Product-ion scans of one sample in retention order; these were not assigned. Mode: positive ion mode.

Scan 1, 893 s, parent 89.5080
| m/z | Height [%] |
| --- | --- |
| 78.0005 | 9 |
| 86.0076 | 15 |
| 87.0049 | 100 |

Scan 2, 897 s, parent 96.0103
| m/z | Height [%] |
| --- | --- |
| 78.0005 | 11 |
| 86.0079 | 19 |
| 87.0050 | 100 |
| 88.0076 | 3 |
| 90.9499 | 8 |
| 96.0102 | 43 |

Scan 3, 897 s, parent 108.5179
| m/z | Height [%] |
| --- | --- |
| 78.0006 | 10 |
| 86.0069 | 8 |
| 87.0054 | 100 |
| 90.9480 | 12 |
| 95.0131 | 6 |
| 96.0103 | 43 |
| 97.0112 | 3 |
| 99.9483 | 20 |
| 100.9456 | 3 |
| 105.0161 | 5 |
| 106.0167 | 4 |

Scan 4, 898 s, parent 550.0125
| m/z | Height [%] |
| --- | --- |
| 113.9622 | 4 |
| 115.9583 | 9 |
| 133.9704 | 5 |
| 165.9259 | 5 |
| 178.9787 | 4 |
| 385.0896 | 4 |
| 526.9913 | 100 |
| 527.4963 | 18 |
| 528.0027 | 4 |
| 537.4985 | 6 |
| 538.4992 | 95 |
| 538.9974 | 17 |
| 539.5052 | 29 |
| 540.0032 | 7 |
| 540.5080 | 6 |
| 547.1182 | 5 |
| 547.6301 | 6 |
| 548.5082 | 5 |

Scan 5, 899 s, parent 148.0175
| m/z | Height [%] |
| --- | --- |
| 88.9811 | 17 |
| 90.9506 | 14 |
| 107.0629 | 11 |
| 108.9147 | 15 |
| 108.9597 | 16 |
| 113.9621 | 27 |
| 114.9701 | 18 |
| 118.9422 | 21 |
| 118.9663 | 11 |
| 119.9721 | 22 |
| 123.9633 | 100 |
| 126.9733 | 30 |
| 128.9504 | 25 |
| 133.0007 | 10 |
| 133.0361 | 12 |
| 140.9517 | 54 |
| 142.9970 | 14 |
| 145.0810 | 13 |

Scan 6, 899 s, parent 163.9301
| m/z | Height [%] |
| --- | --- |
| 80.9466 | 7 |
| 84.9608 | 100 |
| 85.9433 | 7 |
| 102.9679 | 13 |
| 116.9700 | 8 |
| 117.9774 | 8 |
| 119.9531 | 9 |
| 121.9626 | 11 |
| 124.0857 | 8 |
| 127.9730 | 13 |
| 129.9706 | 7 |
| 135.0266 | 10 |
| 135.9658 | 7 |
| 136.9525 | 8 |
| 142.9752 | 15 |
| 159.9696 | 7 |
| 162.0071 | 23 |
| 162.0330 | 7 |

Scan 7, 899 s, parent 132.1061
| m/z | Height [%] |
| --- | --- |
| 79.0043 | 13 |
| 86.0994 | 100 |
| 87.1045 | 12 |
| 88.0068 | 18 |
| 90.9044 | 44 |
| 90.9473 | 60 |
| 97.0102 | 29 |
| 97.9519 | 13 |
| 98.0163 | 26 |
| 100.9459 | 22 |
| 102.0976 | 11 |
| 107.9497 | 14 |
| 108.9126 | 13 |
| 108.9600 | 20 |
| 113.9645 | 70 |
| 116.9713 | 19 |
| 117.9322 | 11 |
| 119.9709 | 12 |

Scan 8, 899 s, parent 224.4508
| m/z | Height [%] |
| --- | --- |
| 97.9703 | 43 |
| 111.9682 | 21 |
| 112.9765 | 22 |
| 113.9641 | 49 |
| 116.9736 | 26 |
| 117.9800 | 27 |
| 118.9421 | 56 |
| 132.9576 | 33 |
| 141.9580 | 71 |
| 142.9583 | 25 |
| 146.9621 | 20 |
| 159.9672 | 93 |
| 161.9692 | 31 |
| 164.9823 | 43 |
| 182.9835 | 100 |
| 184.9434 | 20 |
| 186.9527 | 29 |
| 204.9696 | 23 |

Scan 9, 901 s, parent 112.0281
| m/z | Height [%] |
| --- | --- |
| 78.0000 | 5 |
| 79.0008 | 4 |
| 87.0051 | 100 |
| 88.0049 | 12 |
| 90.9484 | 12 |
| 96.0103 | 67 |
| 97.0108 | 21 |
| 99.0144 | 18 |
| 99.9487 | 15 |
| 100.9460 | 5 |
| 105.0150 | 4 |
| 106.0148 | 13 |
| 112.0280 | 3 |

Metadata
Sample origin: Mus musculus
Mass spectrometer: maXis
Strain: C57Bl/6
Antibiotics: none
Material: feces
Extract: ethanol-water (9:1)
Time: 5 months
Treatment: high-fat diet
Health: FVB, NASH driven HCC
Method: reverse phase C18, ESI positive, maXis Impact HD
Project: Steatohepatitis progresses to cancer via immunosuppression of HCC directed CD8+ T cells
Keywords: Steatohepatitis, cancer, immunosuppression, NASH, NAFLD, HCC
